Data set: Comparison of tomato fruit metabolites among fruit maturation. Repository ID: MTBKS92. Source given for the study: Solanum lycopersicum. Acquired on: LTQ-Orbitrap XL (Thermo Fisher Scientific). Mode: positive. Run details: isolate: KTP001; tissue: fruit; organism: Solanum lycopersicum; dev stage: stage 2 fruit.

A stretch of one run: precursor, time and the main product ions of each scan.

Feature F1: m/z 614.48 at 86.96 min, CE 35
* 327.21 Th, 24
* 415.14 Th, 999
* 448.25 Th, 33
* 449.16 Th, 82
* 596.99 Th, 226

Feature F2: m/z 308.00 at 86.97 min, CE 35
* 174.87 Th, 28
* 201.88 Th, 117
* 208.04 Th, 29
* 209.04 Th, 40
* 243.88 Th, 435
* 245.07 Th, 66
* 265.81 Th, 341
* 279.85 Th, 840
* 290.07 Th, 51
* 307.88 Th, 999

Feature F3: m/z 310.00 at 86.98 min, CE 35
* 176.99 Th, 20
* 201.84 Th, 36
* 203.88 Th, 84
* 207.93 Th, 26
* 243.95 Th, 145
* 245.86 Th, 291
* 246.90 Th, 44
* 267.86 Th, 374
* 281.93 Th, 836
* 309.91 Th, 999

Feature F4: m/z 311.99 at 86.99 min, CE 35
* 203.86 Th, 83
* 209.31 Th, 34
* 210.89 Th, 36
* 245.92 Th, 271
* 246.87 Th, 51
* 248.00 Th, 148
* 269.87 Th, 449
* 283.85 Th, 746
* 294.11 Th, 141
* 311.86 Th, 999

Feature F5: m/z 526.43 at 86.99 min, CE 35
* 327.17 Th, 999
* 508.98 Th, 575

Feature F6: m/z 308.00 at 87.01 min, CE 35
* 201.86 Th, 106
* 207.96 Th, 33
* 208.99 Th, 26
* 243.94 Th, 456
* 244.96 Th, 67
* 265.83 Th, 323
* 279.89 Th, 751
* 280.93 Th, 21
* 290.16 Th, 47
* 307.92 Th, 999

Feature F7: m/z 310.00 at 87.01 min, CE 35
* 201.89 Th, 44
* 203.93 Th, 85
* 208.09 Th, 23
* 208.97 Th, 34
* 243.93 Th, 121
* 246.01 Th, 310
* 246.99 Th, 43
* 267.87 Th, 368
* 281.90 Th, 768
* 309.89 Th, 999

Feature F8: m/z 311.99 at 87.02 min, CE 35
* 203.80 Th, 87
* 245.94 Th, 218
* 247.09 Th, 51
* 247.95 Th, 143
* 253.58 Th, 60
* 269.81 Th, 374
* 283.88 Th, 847
* 294.04 Th, 135
* 295.02 Th, 58
* 312.01 Th, 999

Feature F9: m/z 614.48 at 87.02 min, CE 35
* 308.98 Th, 26
* 327.06 Th, 28
* 415.12 Th, 999
* 448.11 Th, 26
* 449.14 Th, 87
* 596.43 Th, 24
* 597.04 Th, 172

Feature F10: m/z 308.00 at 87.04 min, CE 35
* 201.93 Th, 107
* 207.94 Th, 31
* 208.94 Th, 38
* 243.86 Th, 450
* 244.96 Th, 58
* 265.80 Th, 355
* 279.87 Th, 823
* 280.95 Th, 22
* 290.12 Th, 42
* 307.89 Th, 999

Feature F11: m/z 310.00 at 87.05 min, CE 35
* 201.83 Th, 41
* 203.93 Th, 72
* 208.10 Th, 24
* 208.97 Th, 18
* 243.95 Th, 141
* 245.86 Th, 310
* 246.99 Th, 30
* 267.84 Th, 326
* 281.88 Th, 764
* 309.89 Th, 999

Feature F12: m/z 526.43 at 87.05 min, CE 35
* 327.08 Th, 999
* 508.99 Th, 574
